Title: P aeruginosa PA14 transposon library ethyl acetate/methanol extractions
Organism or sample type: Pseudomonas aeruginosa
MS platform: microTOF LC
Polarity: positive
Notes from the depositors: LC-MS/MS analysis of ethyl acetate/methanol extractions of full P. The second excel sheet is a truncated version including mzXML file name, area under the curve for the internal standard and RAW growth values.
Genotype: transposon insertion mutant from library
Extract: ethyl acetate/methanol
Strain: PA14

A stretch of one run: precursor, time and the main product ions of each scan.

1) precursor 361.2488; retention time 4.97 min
n	Product m/z	Abund (%)
1	83.0908	24
2	93.0680	41
3	111.0753	35
4	135.1163	96
5	153.1291	80
6	154.1438	28
7	233.1489	26
8	249.1125	100
9	260.1648	41

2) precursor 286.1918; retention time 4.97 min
n	Product m/z	Abund (%)
1	147.0726	8
2	174.0562	10
3	175.0651	44
4	176.0680	8
5	186.0589	100
6	187.0625	15
7	188.0697	25
8	200.0749	9
9	201.0765	11
10	202.0871	10

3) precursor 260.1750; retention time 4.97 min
n	Product m/z	Abund (%)
1	146.0629	12
2	147.0728	16
3	158.0620	7
4	159.0653	12
5	167.0742	8
6	175.0624	100
7	176.0699	12
8	188.0735	11
9	189.0751	9
10	258.1675	8

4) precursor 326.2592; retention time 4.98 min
n	Product m/z	Abund (%)
1	159.0700	33
2	160.0750	15
3	172.0765	92
4	173.0829	36
5	184.0789	40
6	185.0818	17
7	186.0912	16
8	198.0927	30
9	199.0939	13
10	324.2365	100

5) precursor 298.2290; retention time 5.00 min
n	Product m/z	Abund (%)
1	159.0701	57
2	160.0747	5
3	168.0824	10
4	170.0613	3
5	172.0771	41
6	173.0822	5
7	184.0784	100
8	185.0850	54
9	186.0919	23
10	198.0932	7

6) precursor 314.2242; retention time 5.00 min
n	Product m/z	Abund (%)
1	146.0653	29
2	159.0706	75
3	162.0602	35
4	172.0767	51
5	174.0578	24
6	175.0652	100
7	184.0810	22
8	188.0724	76
9	198.0922	54
10	312.2327	50

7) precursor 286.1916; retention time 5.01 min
n	Product m/z	Abund (%)
1	146.0637	29
2	147.0703	14
3	174.0580	12
4	175.0651	64
5	176.0701	12
6	186.0573	100
7	187.0599	14
8	188.0753	18
9	189.0777	11
10	202.0910	9

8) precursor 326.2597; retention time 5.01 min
n	Product m/z	Abund (%)
1	159.0702	38
2	172.0775	68
3	173.0842	11
4	183.0643	9
5	184.0801	22
6	185.0834	18
7	186.0887	11
8	198.0937	47
9	310.2170	8
10	324.2364	100

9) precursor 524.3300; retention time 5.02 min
n	Product m/z	Abund (%)
1	133.0827	11
2	153.1279	30
3	171.1360	16
4	183.1041	19
5	187.0584	12
6	211.1330	62
7	300.2303	12
8	349.1605	11
9	357.1897	92
10	381.2622	100

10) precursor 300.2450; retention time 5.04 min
n	Product m/z	Abund (%)
1	159.0707	52
2	160.0755	9
3	168.0831	4
4	172.0782	40
5	173.0835	11
6	184.0784	39
7	185.0851	22
8	186.0924	11
9	198.0935	3
10	298.2208	100

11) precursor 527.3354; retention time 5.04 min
n	Product m/z	Abund (%)
1	169.0508	14
2	211.1323	71
3	212.1389	9
4	357.1901	73
5	358.1945	11
6	359.2058	6
7	381.2633	100
8	382.2669	25
9	383.2574	8
10	525.3038	10

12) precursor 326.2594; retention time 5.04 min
n	Product m/z	Abund (%)
1	159.0699	40
2	160.0760	18
3	172.0778	93
4	173.0837	18
5	184.0763	29
6	185.0851	19
7	186.0926	13
8	198.0936	39
9	199.0992	19
10	324.2348	100

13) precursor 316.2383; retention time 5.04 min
n	Product m/z	Abund (%)
1	159.0696	44
2	162.0619	15
3	172.0735	13
4	174.0570	8
5	175.0662	37
6	186.0879	16
7	188.0759	11
8	189.0792	10
9	298.2147	8
10	314.2148	100

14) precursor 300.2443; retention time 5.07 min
n	Product m/z	Abund (%)
1	159.0692	100
2	160.0779	14
3	172.0774	76
4	173.0811	15
5	175.0620	8
6	184.0771	38
7	185.0872	22
8	186.0881	8
9	198.0928	6
10	298.2189	97

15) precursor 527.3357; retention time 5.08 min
n	Product m/z	Abund (%)
1	169.0486	11
2	187.0569	13
3	211.1339	100
4	212.1447	11
5	245.1063	4
6	305.1323	5
7	357.1919	79
8	358.1927	22
9	381.2613	77
10	382.2690	22

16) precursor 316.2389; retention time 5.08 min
n	Product m/z	Abund (%)
1	159.0705	100
2	160.0732	13
3	162.0540	23
4	172.0811	19
5	175.0651	32
6	176.0729	9
7	186.0947	23
8	188.0730	15
9	298.2159	14
10	314.2157	77

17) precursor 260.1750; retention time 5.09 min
n	Product m/z	Abund (%)
1	146.0641	18
2	147.0823	12
3	159.0656	30
4	175.0639	100
5	176.0745	20
6	177.8551	10
7	184.0803	17
8	188.0725	29
9	189.0779	19
10	258.2043	10

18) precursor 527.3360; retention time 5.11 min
n	Product m/z	Abund (%)
1	169.0480	16
2	187.0557	7
3	200.1113	5
4	211.1331	80
5	212.1360	11
6	357.1908	95
7	358.1933	23
8	359.2040	6
9	381.2634	100
10	382.2631	11

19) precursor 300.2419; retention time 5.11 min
n	Product m/z	Abund (%)
1	158.0594	11
2	159.0708	76
3	160.0676	17
4	172.0775	46
5	173.0843	26
6	184.0765	40
7	185.0843	17
8	186.0869	12
9	298.2205	100
10	298.3426	9

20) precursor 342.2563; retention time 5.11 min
n	Product m/z	Abund (%)
1	158.0648	18
2	159.0682	60
3	172.0785	100
4	184.0778	31
5	186.0840	40
6	198.0959	56
7	200.1032	25
8	244.1383	18
9	324.2401	62
10	340.2318	68

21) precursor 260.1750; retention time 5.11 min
n	Product m/z	Abund (%)
1	105.0528	10
2	146.0596	15
3	147.0655	10
4	158.0620	11
5	159.0708	15
6	175.0621	100
7	176.0694	16
8	187.0496	10
9	188.0732	21
10	190.0957	8

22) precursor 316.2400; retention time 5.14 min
n	Product m/z	Abund (%)
1	159.0697	100
2	160.0753	21
3	162.0569	27
4	172.0772	28
5	175.0628	32
6	186.0930	32
7	188.0716	14
8	214.1221	11
9	298.2183	12
10	314.2159	51

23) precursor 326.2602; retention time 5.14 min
n	Product m/z	Abund (%)
1	159.0687	40
2	160.0756	11
3	172.0771	100
4	173.0810	22
5	184.0777	17
6	186.0875	11
7	198.0933	28
8	200.1089	8
9	210.0920	8
10	324.2334	92

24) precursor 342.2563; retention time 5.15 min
n	Product m/z	Abund (%)
1	158.0631	25
2	159.0699	100
3	160.0724	37
4	172.0782	81
5	175.0652	38
6	184.0829	34
7	188.0744	33
8	198.0974	61
9	324.2336	36
10	340.2287	57

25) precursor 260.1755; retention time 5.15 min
n	Product m/z	Abund (%)
1	116.0472	14
2	147.0678	30
3	158.0539	15
4	172.0793	36
5	174.0583	15
6	175.0639	100
7	176.0700	33
8	188.0765	26
9	190.0780	18
10	258.1515	15

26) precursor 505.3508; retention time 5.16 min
n	Product m/z	Abund (%)
1	83.0890	6
2	97.0686	4
3	109.1039	7
4	111.1166	4
5	135.1167	20
6	136.1305	8
7	153.1290	100
8	154.1321	12
9	171.1388	66
10	172.1448	6

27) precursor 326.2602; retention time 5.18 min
n	Product m/z	Abund (%)
1	159.0703	35
2	160.0770	11
3	172.0785	100
4	173.0847	18
5	183.0696	10
6	184.0782	24
7	185.0869	15
8	186.0928	12
9	198.0945	30
10	324.2363	91

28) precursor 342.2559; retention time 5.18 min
n	Product m/z	Abund (%)
1	144.0431	21
2	159.0688	90
3	172.0801	25
4	175.0648	31
5	186.0872	44
6	198.0964	58
7	199.0957	22
8	224.1094	26
9	324.2311	38
10	340.2317	100

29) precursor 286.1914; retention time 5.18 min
n	Product m/z	Abund (%)
1	116.0613	8
2	146.0602	13
3	147.0649	13
4	159.0707	13
5	175.0651	45
6	186.0592	100
7	187.0618	26
8	188.0716	27
9	189.0817	10
10	201.0778	8

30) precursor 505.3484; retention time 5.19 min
n	Product m/z	Abund (%)
1	69.0705	7
2	107.0917	5
3	111.1118	8
4	135.1206	36
5	136.1252	5
6	153.1298	100
7	154.1319	6
8	171.1398	61
9	172.1415	5
10	189.1518	6

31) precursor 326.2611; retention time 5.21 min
n	Product m/z	Abund (%)
1	159.0708	33
2	160.0784	8
3	172.0780	100
4	173.0830	15
5	184.0787	19
6	185.0858	11
7	186.0934	13
8	198.0946	21
9	200.1062	6
10	324.2346	43

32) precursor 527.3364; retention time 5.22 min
n	Product m/z	Abund (%)
1	169.0479	6
2	187.0603	7
3	211.1312	45
4	212.1327	6
5	245.1115	4
6	357.1894	63
7	358.1928	12
8	381.2625	100
9	382.2695	25
10	415.2256	4

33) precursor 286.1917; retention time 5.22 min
n	Product m/z	Abund (%)
1	83.0882	27
2	146.0643	24
3	170.0622	18
4	172.0965	19
5	175.0640	98
6	185.0762	18
7	186.0585	100
8	187.0586	45
9	188.0748	35
10	202.0887	20

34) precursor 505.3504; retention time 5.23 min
n	Product m/z	Abund (%)
1	83.0866	3
2	97.0675	4
3	107.0893	5
4	111.1152	6
5	135.1191	26
6	136.1225	3
7	153.1303	100
8	154.1324	10
9	171.1397	46
10	172.1432	4

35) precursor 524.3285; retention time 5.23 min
n	Product m/z	Abund (%)
1	129.0584	13
2	153.1259	36
3	171.1432	21
4	187.0608	17
5	199.1120	8
6	211.1321	70
7	305.1324	12
8	357.1889	81
9	373.1551	8
10	381.2631	100

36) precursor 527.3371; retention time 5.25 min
n	Product m/z	Abund (%)
1	169.0447	8
2	187.0599	11
3	211.1329	96
4	212.1351	8
5	329.1492	4
6	357.1894	72
7	358.1934	18
8	359.1946	5
9	381.2620	100
10	382.2647	25

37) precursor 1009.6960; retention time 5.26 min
n	Product m/z	Abund (%)
1	153.1295	59
2	171.1391	100
3	172.1457	12
4	189.1520	37
5	239.0938	10
6	275.1158	9
7	293.1273	18
8	341.2665	15
9	359.2780	20
10	360.2840	8

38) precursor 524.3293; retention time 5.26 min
n	Product m/z	Abund (%)
1	153.1306	16
2	171.1393	12
3	187.0542	9
4	211.1334	45
5	215.9209	8
6	269.1064	11
7	325.1349	9
8	357.1866	82
9	381.2636	100
10	382.2679	9

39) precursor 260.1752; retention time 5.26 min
n	Product m/z	Abund (%)
1	117.0587	13
2	146.0610	38
3	147.0664	30
4	159.0702	15
5	175.0631	100
6	176.0731	58
7	186.0603	21
8	188.0739	38
9	200.0660	14
10	228.1342	16

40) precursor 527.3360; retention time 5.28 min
n	Product m/z	Abund (%)
1	169.0514	10
2	187.0611	20
3	211.1331	97
4	212.1420	20
5	357.1924	100
6	358.1988	13
7	359.1942	10
8	381.2634	89
9	382.2678	25
10	423.2725	11

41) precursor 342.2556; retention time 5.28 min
n	Product m/z	Abund (%)
1	158.0594	17
2	159.0688	100
3	160.0788	16
4	172.0775	69
5	175.0658	44
6	184.0831	16
7	186.0904	46
8	188.0768	19
9	198.0944	16
10	324.2315	54

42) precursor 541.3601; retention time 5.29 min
n	Product m/z	Abund (%)
1	145.0775	51
2	169.0494	51
3	188.1324	46
4	225.1503	83
5	260.1521	57
6	268.1772	46
7	286.1887	46
8	357.1953	100
9	395.2816	100
10	497.2825	57

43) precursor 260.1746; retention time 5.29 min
n	Product m/z	Abund (%)
1	93.0620	14
2	104.0492	11
3	130.0824	10
4	146.0611	29
5	147.0673	22
6	162.0574	11
7	175.0636	100
8	176.0700	27
9	186.0618	21
10	188.0760	26

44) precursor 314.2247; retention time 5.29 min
n	Product m/z	Abund (%)
1	133.0534	25
2	159.0692	24
3	170.0981	78
4	175.0657	95
5	184.0802	35
6	186.0552	39
7	188.0730	54
8	189.0866	25
9	198.0950	31
10	312.2306	100

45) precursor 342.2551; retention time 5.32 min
n	Product m/z	Abund (%)
1	159.0714	100
2	172.0774	86
3	175.0654	45
4	184.0829	16
5	186.0908	18
6	188.0681	23
7	200.1119	28
8	240.1345	18
9	244.1371	20
10	324.2371	40

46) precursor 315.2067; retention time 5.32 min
n	Product m/z	Abund (%)
1	146.0627	100
2	147.0695	38
3	175.0666	75
4	185.0878	35
5	186.0607	49
6	188.0715	87
7	189.0785	29
8	202.0919	35
9	312.2312	42
10	313.2341	36

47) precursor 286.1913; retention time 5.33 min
n	Product m/z	Abund (%)
1	146.0625	33
2	147.0713	25
3	159.0741	12
4	175.0630	100
5	186.0584	54
6	188.0733	47
7	201.0932	15
8	202.0851	17
9	216.1096	15
10	284.3379	20

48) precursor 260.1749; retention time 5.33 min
n	Product m/z	Abund (%)
1	123.0867	7
2	146.0576	10
3	147.0677	17
4	172.0803	9
5	173.0935	7
6	175.0625	100
7	186.0620	9
8	189.0785	9
9	226.0128	12
10	258.1483	8

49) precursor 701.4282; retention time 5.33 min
n	Product m/z	Abund (%)
1	169.0501	11
2	211.1365	21
3	239.1666	14
4	315.1088	86
5	316.1155	15
6	409.2968	100
7	410.2974	28
8	503.2527	42
9	531.2823	26
10	555.3534	29

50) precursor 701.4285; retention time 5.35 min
n	Product m/z	Abund (%)
1	169.0484	11
2	211.1349	8
3	315.1074	69
4	333.1194	33
5	357.1899	15
6	409.2974	100
7	410.2999	24
8	503.2420	20
9	504.2506	9
10	555.3535	31

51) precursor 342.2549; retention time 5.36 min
n	Product m/z	Abund (%)
1	84.0851	17
2	159.0682	68
3	160.0747	47
4	172.0762	23
5	174.0511	18
6	175.0680	100
7	188.0734	39
8	198.0833	24
9	240.1318	19
10	340.2533	18

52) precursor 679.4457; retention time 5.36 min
n	Product m/z	Abund (%)
1	97.0664	19
2	135.1196	17
3	153.1303	100
4	154.1340	15
5	163.1509	30
6	164.1545	15
7	171.1415	72
8	181.1613	97
9	189.1499	16
10	199.1726	81

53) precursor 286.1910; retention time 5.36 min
n	Product m/z	Abund (%)
1	147.0736	16
2	162.0548	12
3	172.0827	14
4	175.0695	48
5	184.0789	11
6	186.0588	100
7	187.0625	28
8	188.0737	21
9	202.0915	23
10	284.3340	15

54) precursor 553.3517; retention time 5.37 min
n	Product m/z	Abund (%)
1	85.0287	14
2	211.1343	52
3	285.8729	17
4	286.1791	15
5	357.1948	89
6	358.2013	27
7	407.2787	100
8	408.2889	23
9	409.2907	29
10	550.8464	15

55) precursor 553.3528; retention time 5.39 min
n	Product m/z	Abund (%)
1	97.0705	18
2	169.0453	14
3	187.0597	35
4	211.1335	100
5	239.1640	16
6	357.1898	97
7	358.2022	51
8	407.2791	97
9	408.2806	17
10	409.2960	66

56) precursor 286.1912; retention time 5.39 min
n	Product m/z	Abund (%)
1	159.0658	18
2	160.0748	17
3	173.0848	11
4	175.0656	100
5	176.0688	17
6	186.0603	76
7	188.0764	51
8	200.0692	15
9	216.0999	11
10	284.3323	12

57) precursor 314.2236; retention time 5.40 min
n	Product m/z	Abund (%)
1	147.0594	17
2	159.0724	15
3	174.0571	56
4	175.0642	100
5	185.0887	15
6	186.0590	51
7	202.0895	29
8	289.1252	16
9	296.2133	20
10	312.2036	23

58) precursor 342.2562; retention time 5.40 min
n	Product m/z	Abund (%)
1	159.0739	26
2	175.0646	100
3	176.0705	43
4	184.0805	18
5	186.0551	17
6	188.0873	27
7	198.1028	19
8	202.0883	23
9	261.1471	19
10	340.2617	91

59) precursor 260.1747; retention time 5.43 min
n	Product m/z	Abund (%)
1	146.0770	22
2	147.0648	49
3	159.0651	25
4	172.0792	24
5	175.0671	100
6	176.0655	34
7	186.0550	44
8	188.0789	83
9	231.0801	15
10	258.1365	22

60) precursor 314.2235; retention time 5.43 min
n	Product m/z	Abund (%)
1	130.0629	42
2	146.0616	26
3	172.0792	24
4	175.0627	100
5	186.0573	76
6	188.0701	72
7	198.0894	64
8	200.0750	43
9	202.0907	35
10	312.1978	27

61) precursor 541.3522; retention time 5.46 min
n	Product m/z	Abund (%)
1	211.1319	97
2	242.2483	31
3	357.1860	62
4	371.2087	100
5	395.2787	74
6	396.2935	30
7	463.3153	30
8	497.2856	61
9	498.2826	76
10	539.3890	34

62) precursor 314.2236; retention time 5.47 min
n	Product m/z	Abund (%)
1	146.0645	43
2	159.0650	54
3	171.0771	34
4	172.0786	29
5	175.0641	100
6	186.0560	71
7	188.0729	58
8	204.0616	32
9	272.1507	39
10	312.1955	36

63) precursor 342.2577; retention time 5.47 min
n	Product m/z	Abund (%)
1	146.0648	31
2	159.0714	100
3	160.0678	31
4	175.0650	83
5	188.0713	80
6	198.0937	62
7	241.1087	48
8	286.1616	30
9	314.2507	29
10	340.2578	94

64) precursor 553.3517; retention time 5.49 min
n	Product m/z	Abund (%)
1	169.0444	12
2	187.0634	15
3	211.1300	89
4	239.1629	19
5	357.1944	100
6	358.1913	21
7	385.2142	15
8	407.2841	29
9	408.2718	16
10	409.2975	51

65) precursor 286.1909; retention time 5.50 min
n	Product m/z	Abund (%)
1	146.0569	30
2	147.0724	23
3	159.0688	21
4	174.0581	19
5	175.0660	84
6	186.0562	100
7	187.0614	25
8	188.0683	70
9	198.0970	15
10	201.0769	16

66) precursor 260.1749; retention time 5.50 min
n	Product m/z	Abund (%)
1	146.0615	9
2	159.0686	27
3	172.0206	12
4	174.0629	10
5	175.0630	100
6	176.0701	27
7	177.0987	11
8	187.0617	16
9	188.0726	13
10	203.0976	23

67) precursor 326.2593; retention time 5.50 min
n	Product m/z	Abund (%)
1	121.0436	14
2	159.0643	74
3	161.0327	13
4	172.0723	70
5	173.0840	16
6	184.0760	62
7	185.0879	100
8	186.0968	20
9	198.0910	18
10	215.1272	14

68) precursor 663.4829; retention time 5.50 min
n	Product m/z	Abund (%)
1	260.1681	34
2	274.1832	52
3	360.2157	39
4	383.1528	50
5	384.1326	45
6	439.2056	54
7	453.8488	46
8	495.2588	100
9	496.2717	47
10	577.3184	36

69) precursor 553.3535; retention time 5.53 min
n	Product m/z	Abund (%)
1	169.0524	7
2	187.0545	9
3	211.1332	94
4	212.1345	8
5	357.1911	84
6	358.1925	11
7	385.2191	9
8	407.2792	100
9	408.2827	21
10	409.2979	18

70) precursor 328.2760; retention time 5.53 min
n	Product m/z	Abund (%)
1	100.0291	4
2	159.0715	25
3	160.0750	6
4	172.0770	30
5	173.0784	12
6	184.0769	8
7	185.0846	30
8	186.0915	18
9	203.1003	4
10	326.2523	100

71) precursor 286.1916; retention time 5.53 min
n	Product m/z	Abund (%)
1	158.0621	20
2	175.0658	83
3	176.0658	17
4	186.0601	100
5	187.0619	17
6	188.0726	30
7	200.0738	18
8	202.0864	16
9	237.1370	17
10	246.1736	12

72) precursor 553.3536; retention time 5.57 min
n	Product m/z	Abund (%)
1	187.0625	15
2	211.1348	92
3	244.1503	11
4	357.1925	100
5	383.2073	12
6	385.2289	21
7	407.2809	73
8	408.2863	20
9	409.2924	66
10	410.2983	17

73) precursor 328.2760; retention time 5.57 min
n	Product m/z	Abund (%)
1	159.0681	13
2	172.0805	18
3	173.0815	11
4	184.0798	25
5	185.0898	12
6	189.8586	5
7	209.0867	5
8	231.1000	7
9	326.2505	100
10	326.3717	8

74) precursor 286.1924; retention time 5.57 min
n	Product m/z	Abund (%)
1	146.0639	27
2	159.0672	37
3	162.0674	12
4	172.0817	16
5	175.0641	100
6	186.0555	63
7	187.0623	14
8	188.0719	28
9	202.0858	26
10	284.3372	32

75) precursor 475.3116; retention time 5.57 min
n	Product m/z	Abund (%)
1	147.1114	9
2	171.9709	9
3	177.0398	8
4	251.0526	100
5	252.0554	18
6	286.1840	8
7	307.1140	67
8	308.1251	9
9	363.1782	65
10	364.1758	27

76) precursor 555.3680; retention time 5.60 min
n	Product m/z	Abund (%)
1	211.1348	57
2	237.1499	15
3	239.1591	15
4	357.1888	37
5	383.2045	17
6	385.2229	21
7	407.2786	25
8	409.2928	100
9	410.3002	15
10	553.3416	26

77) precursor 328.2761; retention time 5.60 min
n	Product m/z	Abund (%)
1	159.0692	23
2	160.0780	6
3	172.0794	16
4	173.0801	9
5	184.0783	21
6	185.0853	17
7	186.0935	9
8	189.0423	3
9	200.1111	5
10	326.2531	100

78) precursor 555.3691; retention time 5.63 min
n	Product m/z	Abund (%)
1	169.0531	8
2	187.0600	15
3	211.1348	52
4	239.1651	41
5	357.1920	55
6	385.2224	31
7	409.2956	100
8	410.2947	20
9	411.2025	15
10	411.2931	9

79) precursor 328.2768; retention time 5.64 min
n	Product m/z	Abund (%)
1	159.0683	48
2	160.0718	11
3	172.0777	29
4	173.0791	9
5	184.0774	32
6	185.0788	9
7	186.0903	14
8	203.0254	8
9	214.1173	10
10	326.2487	100

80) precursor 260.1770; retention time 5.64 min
n	Product m/z	Abund (%)
1	133.0533	15
2	146.0627	26
3	147.0691	16
4	175.0665	100
5	186.0883	18
6	187.0584	20
7	188.0710	18
8	190.0958	17
9	244.1691	19
10	258.1835	18

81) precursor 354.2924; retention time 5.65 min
n	Product m/z	Abund (%)
1	104.0492	19
2	159.0716	71
3	172.0778	100
4	173.0784	32
5	184.0714	16
6	186.0943	37
7	228.1371	22
8	310.1070	15
9	314.2290	17
10	352.2642	54

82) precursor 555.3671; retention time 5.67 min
n	Product m/z	Abund (%)
1	211.1323	68
2	239.1650	34
3	270.1854	9
4	313.0993	11
5	357.1905	71
6	358.1930	16
7	385.2231	23
8	409.2906	100
9	410.2964	26
10	553.3457	14

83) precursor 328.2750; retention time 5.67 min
n	Product m/z	Abund (%)
1	85.0284	23
2	145.0546	32
3	159.0713	100
4	160.0721	27
5	167.0746	21
6	186.0879	28
7	245.1050	20
8	325.0785	22
9	326.2521	99
10	326.3790	35

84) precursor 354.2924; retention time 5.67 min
n	Product m/z	Abund (%)
1	157.0941	13
2	159.0686	66
3	160.0721	23
4	172.0788	100
5	173.0846	44
6	184.0751	16
7	186.0949	42
8	214.1235	19
9	323.2766	13
10	352.2672	38

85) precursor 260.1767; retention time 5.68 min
n	Product m/z	Abund (%)
1	143.0959	29
2	147.0729	37
3	168.1722	25
4	175.0671	100
5	176.0660	54
6	188.0625	40
7	189.0692	27
8	202.0913	27
9	244.1647	31
10	245.1694	29

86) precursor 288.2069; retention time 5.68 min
n	Product m/z	Abund (%)
1	147.0729	25
2	159.0690	15
3	172.0779	47
4	174.0587	18
5	175.0641	82
6	186.0550	44
7	188.0682	38
8	202.0913	19
9	270.1749	17
10	286.1863	100

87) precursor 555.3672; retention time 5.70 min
n	Product m/z	Abund (%)
1	169.0524	10
2	211.1327	46
3	212.1303	12
4	239.1614	25
5	357.1892	100
6	358.1943	9
7	385.2216	24
8	386.2238	11
9	409.2956	99
10	410.2957	24

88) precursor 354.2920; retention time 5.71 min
n	Product m/z	Abund (%)
1	159.0696	64
2	172.0780	100
3	184.0759	53
4	185.0761	22
5	187.0934	16
6	200.1116	24
7	214.1158	25
8	242.1598	35
9	283.1942	21
10	352.2672	38

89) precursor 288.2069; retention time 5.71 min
n	Product m/z	Abund (%)
1	147.0667	21
2	159.0737	20
3	174.0576	24
4	175.0641	100
5	176.0709	17
6	179.1100	18
7	186.0589	81
8	188.0738	24
9	201.0762	17
10	286.1823	90

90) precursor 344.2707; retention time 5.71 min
n	Product m/z	Abund (%)
1	109.0493	17
2	130.0632	16
3	159.0710	17
4	172.0782	17
5	175.0693	20
6	186.0963	22
7	188.0712	23
8	199.0669	16
9	291.1333	23
10	342.2429	100

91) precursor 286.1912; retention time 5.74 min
n	Product m/z	Abund (%)
1	146.0605	43
2	147.0731	14
3	159.0695	15
4	175.0653	35
5	186.0590	100
6	187.0630	14
7	188.0695	22
8	200.0830	16
9	201.0779	16
10	284.3329	23

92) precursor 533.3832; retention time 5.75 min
n	Product m/z	Abund (%)
1	83.0872	14
2	111.0860	13
3	135.1203	27
4	153.1307	99
5	154.1337	11
6	163.1498	87
7	171.1406	36
8	181.1617	100
9	182.1666	13
10	199.1715	44

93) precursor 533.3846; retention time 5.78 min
n	Product m/z	Abund (%)
1	107.0878	10
2	135.1200	50
3	153.1302	88
4	154.1316	13
5	163.1496	77
6	164.1535	13
7	171.1396	30
8	181.1620	100
9	182.1644	16
10	199.1707	45

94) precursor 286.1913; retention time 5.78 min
n	Product m/z	Abund (%)
1	95.0650	14
2	146.0598	23
3	147.0652	13
4	158.0623	15
5	159.0679	37
6	172.0699	13
7	175.0653	100
8	186.0610	38
9	188.0702	42
10	200.1071	13

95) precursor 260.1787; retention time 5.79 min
n	Product m/z	Abund (%)
1	131.0757	9
2	142.0684	10
3	155.0793	14
4	172.0714	9
5	175.0636	100
6	186.0574	14
7	188.0715	20
8	242.1599	9
9	245.1449	9
10	258.1557	31

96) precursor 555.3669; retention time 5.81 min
n	Product m/z	Abund (%)
1	169.0465	18
2	211.1312	64
3	239.1656	18
4	259.8915	13
5	268.1738	11
6	357.1894	97
7	358.1969	17
8	385.2311	23
9	409.2937	100
10	410.2991	31

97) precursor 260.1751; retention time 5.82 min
n	Product m/z	Abund (%)
1	133.0535	16
2	147.0634	17
3	159.0656	18
4	174.0504	16
5	175.0659	100
6	176.0745	21
7	186.0574	16
8	243.0635	18
9	244.1678	36
10	245.1749	21

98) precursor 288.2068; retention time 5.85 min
n	Product m/z	Abund (%)
1	146.0667	28
2	147.0706	17
3	174.0590	29
4	175.0642	100
5	176.0682	28
6	177.0741	16
7	186.0558	55
8	188.0757	31
9	189.0820	18
10	286.1838	67

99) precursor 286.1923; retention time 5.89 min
n	Product m/z	Abund (%)
1	146.0599	47
2	147.0691	31
3	159.0676	38
4	160.0801	41
5	162.0540	28
6	172.0770	24
7	175.0682	100
8	186.0561	62
9	188.0764	65
10	201.0776	36

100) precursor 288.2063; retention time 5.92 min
n	Product m/z	Abund (%)
1	159.0668	19
2	172.0748	14
3	175.0643	85
4	186.0564	46
5	187.0605	25
6	188.0747	29
7	198.0883	14
8	202.0879	27
9	216.0999	13
10	286.1844	100

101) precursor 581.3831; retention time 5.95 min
n	Product m/z	Abund (%)
1	159.0739	36
2	211.1361	66
3	239.1672	90
4	265.1828	78
5	297.1794	30
6	357.1909	100
7	411.2386	42
8	435.3050	65
9	436.3136	75
10	465.2471	35

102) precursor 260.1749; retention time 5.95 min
n	Product m/z	Abund (%)
1	104.0494	10
2	134.0629	14
3	147.0714	10
4	159.0681	21
5	175.0646	100
6	176.0699	22
7	177.0572	8
8	186.0904	11
9	188.0728	12
10	242.9644	7

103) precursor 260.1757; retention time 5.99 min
n	Product m/z	Abund (%)
1	136.1222	12
2	146.0619	32
3	147.0703	26
4	148.0717	16
5	175.0642	100
6	186.0638	42
7	188.0711	33
8	189.1128	16
9	199.0938	18
10	200.1024	13

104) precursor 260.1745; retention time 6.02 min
n	Product m/z	Abund (%)
1	121.1072	25
2	158.0703	14
3	159.0656	15
4	175.0642	100
5	176.0366	27
6	186.1009	16
7	187.0586	15
8	188.0738	42
9	189.0779	15
10	190.0784	15

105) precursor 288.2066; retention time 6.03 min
n	Product m/z	Abund (%)
1	159.0723	23
2	172.0819	23
3	175.0607	28
4	176.0646	17
5	186.0573	100
6	188.0745	32
7	198.0978	20
8	200.0756	15
9	202.0843	18
10	286.1820	68

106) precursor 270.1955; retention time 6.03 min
n	Product m/z	Abund (%)
1	78.0428	39
2	146.0620	32
3	156.0811	46
4	159.0685	100
5	160.0693	87
6	167.0746	43
7	168.0855	32
8	184.0735	72
9	185.0849	72
10	228.1349	36

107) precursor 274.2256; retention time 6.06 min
n	Product m/z	Abund (%)
1	159.0635	51
2	172.0737	33
3	173.0808	10
4	201.1067	20
5	204.0803	13
6	216.1086	10
7	244.1674	14
8	258.1899	76
9	259.1881	22
10	272.1985	100

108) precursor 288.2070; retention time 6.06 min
n	Product m/z	Abund (%)
1	130.0631	22
2	147.0646	18
3	159.0690	24
4	175.0633	74
5	184.0800	17
6	186.0572	100
7	187.0584	18
8	188.0737	24
9	199.0938	16
10	286.1793	77

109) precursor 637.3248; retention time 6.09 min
n	Product m/z	Abund (%)
1	147.1181	14
2	288.1926	15
3	337.0219	66
4	393.0886	33
5	394.0890	13
6	469.1167	17
7	525.1838	38
8	526.1926	12
9	581.2444	100
10	582.2470	25

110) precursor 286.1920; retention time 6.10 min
n	Product m/z	Abund (%)
1	117.0587	12
2	146.0635	22
3	162.0536	13
4	172.0792	24
5	175.0626	100
6	183.0779	15
7	186.0598	56
8	188.0733	29
9	240.1479	16
10	257.1543	17

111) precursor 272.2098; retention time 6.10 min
n	Product m/z	Abund (%)
1	147.0880	21
2	159.0685	100
3	160.0716	32
4	172.0741	49
5	183.0693	19
6	184.0737	31
7	185.0859	28
8	186.0916	19
9	258.1900	27
10	270.1909	95

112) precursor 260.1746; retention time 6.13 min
n	Product m/z	Abund (%)
1	146.0621	30
2	147.0730	44
3	148.0719	19
4	174.0621	17
5	175.0649	100
6	176.0683	31
7	186.0695	13
8	202.0913	17
9	258.1549	13

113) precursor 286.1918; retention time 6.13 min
n	Product m/z	Abund (%)
1	146.1006	18
2	159.0681	37
3	172.0714	22
4	174.0656	26
5	175.0738	19
6	184.0804	46
7	186.0563	100
8	188.0757	36
9	200.0765	31
10	281.0317	28

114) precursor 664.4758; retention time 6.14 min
n	Product m/z	Abund (%)
1	327.0761	10
2	383.1460	12
3	384.1360	13
4	439.2037	43
5	440.2108	24
6	495.2668	85
7	496.2671	35
8	551.3293	100
9	607.4006	19
10	608.3948	12

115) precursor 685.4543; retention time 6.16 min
n	Product m/z	Abund (%)
1	226.9521	82
2	288.2042	74
3	297.3438	74
4	312.1986	77
5	353.2581	74
6	384.1567	100
7	396.1046	74
8	540.3322	79
9	553.3299	88
10	584.4023	85

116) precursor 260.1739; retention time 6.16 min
n	Product m/z	Abund (%)
1	147.0709	23
2	159.0655	11
3	160.0398	7
4	162.0621	6
5	172.0752	9
6	174.0503	8
7	175.0622	100
8	188.0759	11
9	189.0744	12
10	202.0912	6

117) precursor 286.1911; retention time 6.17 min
n	Product m/z	Abund (%)
1	146.0563	42
2	174.0717	30
3	175.0683	100
4	184.0827	37
5	186.0579	74
6	188.0659	30
7	200.0665	34
8	214.0895	41
9	250.1402	34
10	262.9420	40

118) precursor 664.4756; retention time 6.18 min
n	Product m/z	Abund (%)
1	307.1130	11
2	383.1393	22
3	439.1996	43
4	440.2151	22
5	495.2679	100
6	496.2670	32
7	551.3331	65
8	552.3358	21
9	553.3225	12
10	607.3929	40
